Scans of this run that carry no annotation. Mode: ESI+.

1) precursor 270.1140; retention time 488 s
{60.046, 100}
{86.042, 26}
{90.056, 17}
{103.056, 5}
{104.052, 57}
{107.051, 4}
{116.052, 4}
{134.062, 3}
{212.096, 6}
{252.104, 5}
{253.828, 4}
{270.116, 53}

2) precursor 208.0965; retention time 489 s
{51.028, 5}
{56.051, 27}
{60.045, 25}
{72.045, 38}
{74.061, 40}
{107.050, 88}
{113.010, 6}
{135.082, 9}
{137.949, 7}
{145.014, 6}
{145.066, 8}
{147.045, 43}
{160.076, 10}
{161.061, 9}
{162.091, 11}
{168.084, 6}
{190.087, 25}
{208.097, 100}

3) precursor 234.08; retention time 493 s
{112.074, 21}
{144.993, 81}
{234.077, 100}

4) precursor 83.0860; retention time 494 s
{53.003, 6}
{55.055, 100}
{83.086, 18}

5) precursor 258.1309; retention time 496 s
{58.066, 4}
{155.068, 33}
{171.063, 74}
{241.165, 4}
{258.132, 100}

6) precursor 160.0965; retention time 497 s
{70.066, 20}
{88.076, 2}
{114.056, 2}
{114.092, 41}
{115.095, 1}
{118.968, 3}
{127.062, 1}
{142.086, 6}
{160.097, 100}

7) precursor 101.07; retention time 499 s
{55.055, 48}
{56.059, 4}
{59.061, 47}
{74.097, 4}
{83.086, 100}
{84.090, 13}
{101.072, 5}

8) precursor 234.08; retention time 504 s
{112.074, 20}
{144.993, 81}
{234.077, 100}

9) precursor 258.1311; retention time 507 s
{50.948, 3}
{69.946, 3}
{95.888, 4}
{155.068, 25}
{171.063, 74}
{258.132, 100}

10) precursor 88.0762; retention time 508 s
{70.066, 29}
{72.045, 4}
{72.082, 23}
{88.077, 100}

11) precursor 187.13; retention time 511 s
{62.983, 10}
{83.086, 12}
{88.022, 100}
{104.993, 36}
{143.009, 11}
{146.060, 3}
{187.127, 82}

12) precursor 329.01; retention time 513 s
{98.985, 100}
{104.993, 20}
{122.064, 3}
{174.992, 22}
{176.989, 6}
{186.794, 3}
{247.004, 8}
{251.001, 4}
{252.999, 5}

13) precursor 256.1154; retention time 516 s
{59.991, 2}
{60.045, 11}
{113.905, 2}
{128.069, 3}
{147.001, 2}
{256.116, 100}

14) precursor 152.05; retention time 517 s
{58.066, 12}
{59.074, 24}
{74.033, 2}
{97.130, 2}
{109.102, 2}
{134.060, 13}
{142.184, 2}
{142.910, 2}
{152.048, 100}

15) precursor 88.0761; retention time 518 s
{70.066, 31}
{72.045, 4}
{72.082, 27}
{88.077, 100}

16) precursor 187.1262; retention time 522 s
{62.983, 4}
{83.086, 14}
{88.022, 100}
{104.993, 49}
{105.049, 4}
{130.939, 3}
{142.069, 3}
{143.009, 7}
{187.127, 91}

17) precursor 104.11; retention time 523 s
{58.066, 13}
{60.082, 15}
{70.066, 4}
{88.077, 2}
{104.108, 100}

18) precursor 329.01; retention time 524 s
{83.959, 4}
{98.985, 100}
{104.993, 22}
{110.904, 4}
{112.133, 4}
{174.993, 41}
{176.989, 12}
{212.841, 3}
{239.133, 5}
{247.004, 28}
{252.998, 8}

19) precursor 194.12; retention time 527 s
{58.066, 10}
{72.096, 1}
{82.105, 1}
{89.061, 6}
{135.044, 19}
{149.060, 2}
{194.118, 100}

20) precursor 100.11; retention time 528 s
{55.055, 45}
{56.966, 50}
{59.061, 97}
{71.953, 23}
{72.082, 4}
{83.086, 100}
{84.090, 4}
{100.113, 29}

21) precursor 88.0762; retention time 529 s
{70.066, 31}
{72.045, 4}
{72.082, 29}
{88.077, 100}

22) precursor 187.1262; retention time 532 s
{83.087, 14}
{88.022, 100}
{98.976, 3}
{104.993, 35}
{187.126, 87}

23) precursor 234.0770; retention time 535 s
{63.004, 3}
{81.982, 4}
{88.111, 3}
{112.074, 35}
{121.953, 4}
{144.994, 100}
{145.816, 4}
{234.077, 60}

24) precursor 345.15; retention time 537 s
{104.993, 24}
{245.264, 1}
{262.982, 33}
{327.142, 2}
{345.153, 100}

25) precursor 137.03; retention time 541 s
{55.019, 87}
{65.007, 53}
{73.029, 100}
{94.855, 5}
{119.016, 37}

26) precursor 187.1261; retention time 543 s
{83.086, 17}
{88.022, 100}
{104.993, 31}
{142.069, 5}
{187.127, 87}

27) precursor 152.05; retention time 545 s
{58.066, 17}
{59.074, 23}
{103.897, 2}
{132.172, 2}
{134.061, 13}
{138.151, 2}
{152.048, 100}

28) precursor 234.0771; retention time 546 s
{94.893, 4}
{112.074, 36}
{144.993, 100}
{153.830, 4}
{212.836, 4}
{234.078, 69}

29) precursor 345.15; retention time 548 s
{104.993, 16}
{224.193, 1}
{262.982, 23}
{327.142, 1}
{345.153, 100}

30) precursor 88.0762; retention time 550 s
{70.066, 30}
{72.045, 3}
{72.082, 31}
{88.077, 100}

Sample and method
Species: Geodermatophilaceae_bacterium
MS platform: Q Exactive
Preparation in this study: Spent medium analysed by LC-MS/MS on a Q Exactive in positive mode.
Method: Q Exactive, positive mode, LC-MS/MS
Strain: URHB0062
Material: spent medium
Treatment: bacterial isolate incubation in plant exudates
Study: Avena isolates exudates uptake
Repository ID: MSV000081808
